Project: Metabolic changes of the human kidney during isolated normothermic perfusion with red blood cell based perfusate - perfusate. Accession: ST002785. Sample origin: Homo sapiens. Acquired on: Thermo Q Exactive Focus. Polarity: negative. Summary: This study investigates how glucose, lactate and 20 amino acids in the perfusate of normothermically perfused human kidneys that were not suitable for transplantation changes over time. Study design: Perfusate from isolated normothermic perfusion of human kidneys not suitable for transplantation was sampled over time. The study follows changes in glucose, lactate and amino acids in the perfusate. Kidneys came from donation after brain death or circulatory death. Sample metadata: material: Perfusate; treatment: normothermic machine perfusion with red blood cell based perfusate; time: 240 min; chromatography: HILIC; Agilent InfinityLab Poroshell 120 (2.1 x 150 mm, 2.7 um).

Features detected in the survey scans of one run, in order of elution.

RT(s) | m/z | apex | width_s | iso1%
122 | 248.080 | 3.6e4 | 3 | -
122 | 397.332 | 3.4e4 | 2 | -
122 | 313.238 | 3.3e4 | 2 | -
122 | 368.002 | 3.0e4 | 4 | -
122 | 166.860 | 2.9e4 | 13 | -
122 | 185.154 | 1.5e5 | 3 | -
122 | 198.934 | 8.3e4 | 103 | -
122 | 140.872 | 6.2e4 | 9 | -
122 | 202.928 | 5.5e4 | 4 | -
122 | 131.010 | 5.1e4 | 3 | -
122 | 228.963 | 4.9e4 | 11 | -
122 | 226.966 | 4.5e4 | 11 | -
122 | 178.844 | 3.8e4 | 5 | -
122 | 268.167 | 1.4e5 | 3 | -
122 | 192.911 | 9.9e4 | 25 | -
122 | 304.143 | 8.8e4 | 3 | -
122 | 135.093 | 7.7e4 | 37 | -
122 | 269.212 | 6.1e4 | 4 | -
122 | 183.139 | 4.5e4 | 3 | -
122 | 299.259 | 4.3e4 | 3 | -
122 | 403.154 | 3.7e4 | 3 | -
122 | 162.934 | 3.2e4 | 12 | -
122 | 319.152 | 3.1e4 | 35 | -
122 | 207.139 | 3.0e4 | 9 | -
123 | 249.113 | 6.0e4 | 2 | -
123 | 217.144 | 5.3e4 | 2 | -
123 | 169.123 | 5.2e4 | 3 | -
123 | 182.825 | 3.5e4 | 6 | -
123 | 330.156 | 3.5e4 | 3 | -
123 | 163.040 | 3.0e4 | 4 | -
123 | 125.900 | 3.0e4 | 3 | -
123 | 141.092 | 6.1e4 | 9 | -
123 | 331.149 | 4.9e4 | 3 | -
123 | 155.108 | 4.1e4 | 6 | -
123 | 271.228 | 3.6e4 | 4 | -
123 | 153.092 | 3.5e4 | 3 | -
124 | 329.152 | 1.8e5 | 4 | -
124 | 193.108 | 1.3e5 | 4 | -
124 | 138.875 | 1.3e5 | 9 | -
124 | 208.061 | 8.0e4 | 3 | -
124 | 250.047 | 3.8e4 | 3 | -
124 | 236.105 | 3.0e4 | 3 | -
125 | 169.834 | 8.0e4 | 41 | -
125 | 153.868 | 6.2e4 | 21 | -
125 | 180.842 | 3.8e4 | 6 | -
125 | 185.045 | 3.4e4 | 4 | -
125 | 125.900 | 3.3e4 | 2 | -
125 | 115.004 | 3.2e4 | 7 | -
125 | 140.919 | 3.0e4 | 6 | -
125 | 136.877 | 1.2e5 | 9 | -
125 | 595.494 | 1.0e5 | 4 | 37
125 | 167.837 | 5.9e4 | 9 | -
125 | 155.865 | 3.9e4 | 15 | -
125 | 208.789 | 3.8e4 | 6 | -
125 | 236.804 | 3.1e4 | 9 | -
125 | 575.467 | 3.0e4 | 4 | -
125 | 180.022 | 8.6e4 | 4 | -
125 | 196.903 | 8.4e4 | 34 | -
125 | 230.801 | 8.2e4 | 18 | -
125 | 232.801 | 6.0e4 | 4 | -
125 | 127.001 | 4.6e4 | 17 | -
125 | 234.797 | 3.4e4 | 10 | -
126 | 178.051 | 8.9e4 | 6 | -
126 | 231.803 | 6.9e4 | 13 | -
126 | 593.478 | 5.9e4 | 6 | 33
126 | 447.134 | 3.6e4 | 4 | -
126 | 233.799 | 5.2e4 | 12 | -
126 | 234.802 | 8.8e4 | 12 | -
126 | 236.799 | 8.7e4 | 13 | -
126 | 217.098 | 4.7e4 | 6 | -
126 | 125.900 | 3.0e4 | 4 | -
127 | 228.803 | 6.6e4 | 12 | -
127 | 235.800 | 3.5e4 | 7 | -
127 | 232.801 | 4.7e4 | 7 | -
127 | 171.831 | 4.5e4 | 33 | -
128 | 101.061 | 2.3e5 | 12 | -
128 | 240.871 | 3.5e4 | 25 | -
130 | 179.860 | 1.4e5 | 99 | -
130 | 181.857 | 5.6e4 | 99 | -
130 | 184.858 | 5.1e4 | 98 | -
130 | 238.802 | 3.5e4 | 12 | -
130 | 177.860 | 2.7e5 | 100 | -
130 | 183.934 | 3.7e4 | 23 | -
132 | 182.861 | 1.6e5 | 100 | -
132 | 180.856 | 7.5e4 | 99 | -
132 | 193.854 | 3.7e4 | 27 | -
132 | 280.785 | 3.5e4 | 24 | -
132 | 178.859 | 2.7e5 | 100 | -
132 | 171.056 | 5.5e4 | 12 | -
132 | 162.934 | 4.3e4 | 38 | -
132 | 194.854 | 3.1e4 | 26 | -
132 | 176.859 | 1.8e5 | 100 | -
132 | 204.942 | 4.7e4 | 35 | -
133 | 135.045 | 3.0e4 | 13 | -
133 | 174.861 | 2.5e5 | 101 | -
133 | 116.080 | 4.7e4 | 17 | -
134 | 74.033 | 3.3e4 | 55 | -
134 | 453.176 | 2.9e4 | 16 | -
135 | 456.187 | 3.1e4 | 16 | -
135 | 160.893 | 3.0e4 | 36 | -
135 | 232.801 | 3.1e4 | 6 | -
136 | 92.025 | 4.6e4 | 11 | -
137 | 279.960 | 3.8e4 | 31 | -
137 | 136.028 | 5.9e4 | 13 | -
137 | 315.894 | 3.0e4 | 36 | -
139 | 168.999 | 3.1e4 | 15 | -
142 | 232.801 | 2.9e4 | 3 | -
144 | 136.863 | 1.4e5 | 76 | -
145 | 232.801 | 3.1e4 | 13 | -
147 | 750.541 | 4.5e4 | 22 | -
147 | 127.040 | 3.1e4 | 52 | -
152 | 182.856 | 1.3e5 | 101 | -
154 | 242.176 | 2.1e5 | 28 | -
156 | 389.137 | 1.8e5 | 29 | -
156 | 391.133 | 5.6e4 | 26 | -
156 | 356.170 | 8.3e4 | 26 | -
156 | 359.180 | 4.4e4 | 19 | -
158 | 357.173 | 4.0e4 | 18 | -
158 | 243.179 | 3.0e4 | 19 | -
159 | 390.140 | 5.3e4 | 20 | -
159 | 278.153 | 6.7e4 | 25 | -
164 | 89.015 | 2.2e5 | 21 | -
165 | 241.052 | 1.1e5 | 20 | -
167 | 179.857 | 6.7e4 | 99 | -
168 | 171.052 | 6.9e4 | 20 | -
169 | 151.061 | 1.1e5 | 32 | -
169 | 89.015 | 2.6e5 | 21 | -
169 | 232.801 | 3.3e4 | 17 | -
171 | 187.047 | 3.1e4 | 15 | -
174 | 279.039 | 1.9e5 | 26 | -
174 | 124.991 | 2.4e5 | 38 | -
174 | 216.961 | 4.0e4 | 22 | -
178 | 141.011 | 3.1e4 | 4 | -
178 | 281.036 | 7.8e4 | 22 | -
179 | 230.990 | 4.7e4 | 21 | -
179 | 319.240 | 4.0e4 | 71 | -
181 | 248.080 | 4.6e4 | 3 | -
181 | 236.096 | 3.5e4 | 78 | -
185 | 257.939 | 1.4e5 | 123 | -
187 | 131.071 | 7.9e4 | 95 | -
187 | 221.030 | 3.6e4 | 52 | -
188 | 152.023 | 2.1e5 | 27 | -
188 | 214.022 | 7.2e4 | 28 | -
189 | 189.000 | 1.3e5 | 23 | -
189 | 238.072 | 3.3e4 | 29 | -
189 | 167.021 | 3.1e4 | 27 | -
190 | 136.028 | 1.2e5 | 28 | -
190 | 944.004 | 3.2e4 | 8 | -
191 | 150.976 | 3.5e4 | 18 | -
191 | 174.008 | 5.6e4 | 24 | -
192 | 196.011 | 4.4e4 | 19 | -
192 | 151.077 | 3.6e4 | 4 | -
193 | 108.020 | 3.6e4 | 20 | -
193 | 172.005 | 4.2e4 | 22 | -
193 | 92.025 | 1.6e5 | 24 | -
193 | 182.032 | 5.4e4 | 27 | -
194 | 283.051 | 5.4e4 | 30 | -
196 | 207.029 | 8.5e4 | 23 | -
196 | 277.014 | 9.1e4 | 24 | -
196 | 181.048 | 4.1e4 | 30 | -
197 | 281.054 | 1.7e5 | 28 | -
197 | 313.908 | 3.8e4 | 30 | -
197 | 496.993 | 3.2e4 | 21 | -
197 | 946.000 | 3.0e4 | 6 | -
198 | 357.981 | 4.8e4 | 21 | -
198 | 135.073 | 2.9e4 | 24 | -
198 | 74.940 | 2.9e5 | 50 | -
198 | 94.990 | 1.3e5 | 42 | -
198 | 180.947 | 3.8e4 | 26 | -
199 | 222.080 | 6.0e4 | 71 | -
199 | 943.005 | 3.3e4 | 4 | -
199 | 491.488 | 2.9e4 | 7 | -
199 | 281.008 | 3.1e4 | 25 | -
199 | 694.665 | 3.6e4 | 17 | -
199 | 434.892 | 3.4e4 | 31 | -
199 | 945.002 | 3.0e4 | 27 | -
200 | 837.335 | 4.8e4 | 19 | -
200 | 836.669 | 4.6e4 | 23 | -
200 | 253.941 | 8.0e4 | 54 | -
200 | 500.321 | 3.3e4 | 27 | -
200 | 358.979 | 3.2e4 | 27 | -
200 | 209.026 | 3.2e4 | 22 | -
200 | 252.973 | 3.3e4 | 28 | -
200 | 500.987 | 3.0e4 | 11 | -
201 | 299.985 | 5.9e4 | 27 | -
201 | 623.994 | 3.0e4 | 5 | -
201 | 248.979 | 1.4e5 | 27 | -
202 | 279.011 | 8.1e4 | 25 | -
202 | 498.990 | 5.5e4 | 15 | -
202 | 695.330 | 4.7e4 | 7 | -
202 | 489.490 | 3.9e4 | 19 | -
202 | 328.484 | 1.1e5 | 24 | -
202 | 327.485 | 6.8e4 | 17 | -
202 | 314.905 | 5.4e4 | 42 | -
202 | 838.998 | 4.0e4 | 17 | -
202 | 945.999 | 3.0e4 | 4 | -
203 | 311.912 | 3.6e4 | 41 | -
203 | 176.952 | 5.1e4 | 37 | -
203 | 253.019 | 3.0e4 | 31 | -
203 | 979.338 | 3.0e4 | 11 | -
203 | 312.908 | 1.2e5 | 45 | -
203 | 303.979 | 1.0e5 | 30 | -
203 | 185.022 | 7.1e4 | 43 | -
203 | 839.332 | 3.5e4 | 17 | -
204 | 355.984 | 8.7e4 | 17 | -
204 | 356.982 | 8.7e4 | 29 | -
204 | 258.921 | 6.3e4 | 37 | -
204 | 836.004 | 4.9e4 | 20 | -
204 | 695.996 | 3.9e4 | 23 | -
204 | 461.990 | 3.8e4 | 22 | -
204 | 693.999 | 3.7e4 | 21 | -
204 | 498.325 | 6.1e4 | 5 | -
205 | 91.967 | 1.4e5 | 44 | -
205 | 354.985 | 7.2e4 | 28 | -
205 | 838.001 | 6.6e4 | 31 | -
205 | 515.992 | 4.8e4 | 16 | -
205 | 517.989 | 4.5e4 | 18 | -
205 | 226.004 | 4.1e4 | 49 | -
205 | 835.337 | 3.2e4 | 22 | -
205 | 330.481 | 1.1e5 | 24 | -
205 | 178.949 | 6.1e4 | 36 | -
205 | 466.983 | 5.1e4 | 31 | -
205 | 462.989 | 1.4e5 | 42 | 31
205 | 246.982 | 8.7e4 | 34 | -
205 | 409.986 | 6.7e4 | 22 | -
205 | 331.479 | 6.4e4 | 25 | -
205 | 837.002 | 4.2e4 | 7 | -
205 | 305.976 | 4.1e4 | 25 | -
205 | 458.995 | 3.4e4 | 27 | -
206 | 199.970 | 1.9e5 | 37 | -
206 | 301.982 | 1.2e5 | 27 | -
206 | 356.915 | 3.8e4 | 32 | -
206 | 838.666 | 3.7e4 | 21 | -
206 | 460.992 | 1.1e5 | 30 | -
206 | 250.976 | 1.0e5 | 28 | -
206 | 234.931 | 5.2e4 | 40 | -
206 | 497.659 | 4.2e4 | 6 | -
206 | 490.489 | 3.0e4 | 16 | -
206 | 127.943 | 1.9e5 | 43 | -
206 | 110.917 | 1.2e5 | 42 | -
206 | 329.922 | 1.0e5 | 45 | -
206 | 291.209 | 4.6e4 | 52 | -
206 | 839.997 | 4.0e4 | 14 | -
206 | 411.983 | 3.4e4 | 20 | -
206 | 196.973 | 3.0e4 | 35 | -
207 | 158.049 | 3.1e4 | 49 | -
207 | 199.954 | 5.1e4 | 47 | -
207 | 96.987 | 3.5e4 | 20 | -
207 | 499.656 | 4.9e4 | 24 | -
208 | 332.915 | 1.5e5 | 51 | 21
208 | 329.482 | 1.2e5 | 34 | -
208 | 276.931 | 9.2e4 | 47 | -
208 | 200.951 | 3.0e4 | 48 | -
208 | 156.944 | 5.0e4 | 76 | -
208 | 278.938 | 4.7e4 | 37 | -
209 | 407.989 | 4.5e4 | 22 | -
209 | 324.944 | 3.6e4 | 59 | -
210 | 214.144 | 3.1e4 | 39 | -
212 | 209.934 | 5.3e4 | 46 | -
212 | 141.011 | 3.6e4 | 33 | -
213 | 210.931 | 2.0e5 | 68 | -
215 | 168.832 | 1.4e5 | 111 | -
215 | 251.945 | 1.1e5 | 56 | -
215 | 271.076 | 1.9e5 | 17 | -
217 | 202.960 | 3.4e4 | 52 | -
217 | 259.936 | 5.5e4 | 113 | -
218 | 221.970 | 5.2e4 | 40 | -
218 | 232.801 | 3.6e4 | 11 | -
219 | 167.834 | 1.0e5 | 49 | -
219 | 215.042 | 4.2e4 | 25 | -
219 | 225.024 | 3.0e4 | 18 | -
219 | 222.968 | 2.2e5 | 79 | -
219 | 123.022 | 4.4e4 | 28 | -
219 | 303.050 | 3.6e4 | 15 | -
220 | 280.937 | 6.5e4 | 87 | -
220 | 239.005 | 6.5e4 | 20 | -
220 | 217.030 | 3.5e4 | 41 | -
220 | 183.934 | 4.0e4 | 23 | -
220 | 254.938 | 1.6e5 | 62 | -
220 | 184.005 | 1.1e5 | 25 | -
220 | 237.008 | 6.0e4 | 22 | -
221 | 277.059 | 1.4e5 | 39 | -
221 | 215.033 | 9.8e4 | 49 | -
221 | 186.002 | 7.1e4 | 25 | -
221 | 142.925 | 5.6e4 | 29 | -
221 | 183.016 | 3.3e4 | 28 | -
222 | 173.968 | 1.3e5 | 25 | -
222 | 255.837 | 3.9e4 | 34 | -
222 | 279.960 | 3.9e4 | 26 | -
222 | 87.045 | 1.4e5 | 72 | -
222 | 196.854 | 4.3e4 | 33 | -
222 | 115.921 | 3.1e4 | 19 | -
223 | 437.972 | 5.3e4 | 40 | -
223 | 252.838 | 3.5e4 | 34 | -
223 | 316.890 | 1.2e5 | 38 | 26
223 | 288.922 | 8.4e4 | 21 | -
223 | 166.022 | 6.5e4 | 52 | -
223 | 232.801 | 5.5e4 | 5 | -
223 | 286.925 | 8.0e4 | 22 | -
223 | 239.913 | 8.0e4 | 23 | -
223 | 204.942 | 5.2e4 | 18 | -
223 | 266.804 | 4.1e4 | 25 | -
223 | 134.852 | 3.3e4 | 9 | -
224 | 237.916 | 1.2e5 | 20 | -
224 | 234.797 | 4.2e4 | 24 | -
224 | 265.039 | 4.1e4 | 23 | -
224 | 315.893 | 3.2e4 | 18 | -
224 | 194.854 | 2.9e4 | 37 | -
224 | 162.934 | 5.9e4 | 21 | -
224 | 247.990 | 4.1e4 | 43 | -
224 | 280.785 | 3.8e4 | 18 | -
225 | 267.036 | 4.2e4 | 24 | -
226 | 131.035 | 2.2e5 | 16 | 13
226 | 201.983 | 8.6e4 | 25 | -
226 | 150.886 | 1.5e5 | 43 | -
226 | 279.056 | 4.9e4 | 33 | -
226 | 290.919 | 3.0e4 | 23 | -
227 | 161.935 | 2.2e5 | 27 | -
228 | 297.064 | 3.7e4 | 23 | -
228 | 149.025 | 3.8e4 | 28 | -
229 | 154.881 | 5.7e4 | 39 | -
229 | 270.798 | 4.6e4 | 36 | -
230 | 243.135 | 3.4e4 | 43 | -
231 | 208.845 | 5.7e4 | 33 | -
231 | 206.082 | 3.4e4 | 27 | -
231 | 152.883 | 1.5e5 | 43 | -
232 | 230.801 | 1.2e5 | 25 | -
232 | 208.061 | 6.8e4 | 26 | -
232 | 235.800 | 4.7e4 | 23 | -
232 | 335.037 | 1.3e5 | 23 | -
232 | 226.996 | 4.2e4 | 48 | -
232 | 157.036 | 1.7e5 | 25 | -
232 | 261.087 | 1.5e5 | 23 | -
232 | 210.842 | 7.5e4 | 36 | -
232 | 268.801 | 6.6e4 | 34 | -
233 | 380.013 | 1.4e5 | 46 | -
233 | 305.054 | 8.9e4 | 26 | -
233 | 263.084 | 4.6e4 | 24 | -
233 | 256.836 | 3.5e4 | 38 | -
233 | 307.051 | 3.4e4 | 20 | -
233 | 232.801 | 7.4e4 | 19 | -
233 | 370.158 | 6.3e4 | 40 | -
234 | 193.013 | 3.7e4 | 23 | -
234 | 439.969 | 5.6e4 | 38 | -
235 | 369.155 | 2.6e5 | 41 | -
235 | 405.132 | 1.3e5 | 28 | -
235 | 234.802 | 1.1e5 | 24 | -
235 | 382.010 | 1.1e5 | 43 | -
235 | 233.799 | 7.1e4 | 25 | -
235 | 258.837 | 4.7e4 | 39 | -
235 | 337.034 | 4.2e4 | 23 | -
235 | 333.040 | 1.3e5 | 22 | -
235 | 231.802 | 8.9e4 | 24 | -
235 | 385.150 | 6.4e4 | 26 | -
235 | 407.128 | 4.2e4 | 28 | -
236 | 406.135 | 3.5e4 | 27 | -
237 | 236.804 | 4.9e4 | 25 | -
237 | 236.799 | 1.1e5 | 26 | -
237 | 238.801 | 4.7e4 | 24 | -
238 | 157.976 | 6.9e4 | 44 | -
238 | 211.977 | 4.6e4 | 34 | -
238 | 238.796 | 3.7e4 | 26 | -
238 | 265.942 | 3.1e4 | 19 | -
238 | 228.803 | 8.0e4 | 28 | -
238 | 229.119 | 7.4e4 | 42 | -
239 | 172.073 | 3.7e4 | 27 | -
239 | 113.048 | 6.0e4 | 28 | -
239 | 212.839 | 3.9e4 | 36 | -
240 | 175.047 | 2.7e5 | 28 | -
240 | 265.821 | 3.6e4 | 15 | -
241 | 134.938 | 3.4e4 | 9 | -
241 | 260.820 | 5.9e4 | 13 | -
241 | 254.836 | 3.1e4 | 36 | -
242 | 257.820 | 1.2e5 | 15 | -
242 | 255.822 | 1.0e5 | 17 | -
242 | 262.819 | 3.9e4 | 16 | -
242 | 119.985 | 3.1e4 | 47 | -
242 | 263.817 | 7.6e4 | 16 | -
242 | 138.890 | 7.5e4 | 64 | -
243 | 258.821 | 1.1e5 | 18 | -
243 | 261.822 | 1.4e5 | 14 | -
243 | 263.823 | 4.0e4 | 14 | -
243 | 259.820 | 1.1e5 | 15 | -
244 | 181.072 | 5.7e4 | 33 | -
244 | 153.868 | 5.9e4 | 29 | -
244 | 263.945 | 3.3e4 | 26 | -
245 | 124.984 | 5.3e4 | 41 | -
245 | 232.801 | 4.4e4 | 5 | -
245 | 209.949 | 3.1e4 | 24 | -
246 | 214.022 | 1.5e5 | 38 | -
247 | 134.852 | 4.1e4 | 27 | -
247 | 432.151 | 5.0e4 | 23 | -
247 | 304.078 | 4.1e4 | 57 | -
247 | 235.864 | 3.1e4 | 33 | -
249 | 105.019 | 3.4e4 | 2 | -
249 | 177.905 | 6.0e4 | 51 | -
250 | 105.019 | 4.0e4 | 7 | -
251 | 178.051 | 1.2e5 | 40 | -
252 | 171.052 | 3.2e4 | 26 | -
253 | 121.944 | 1.7e5 | 66 | -
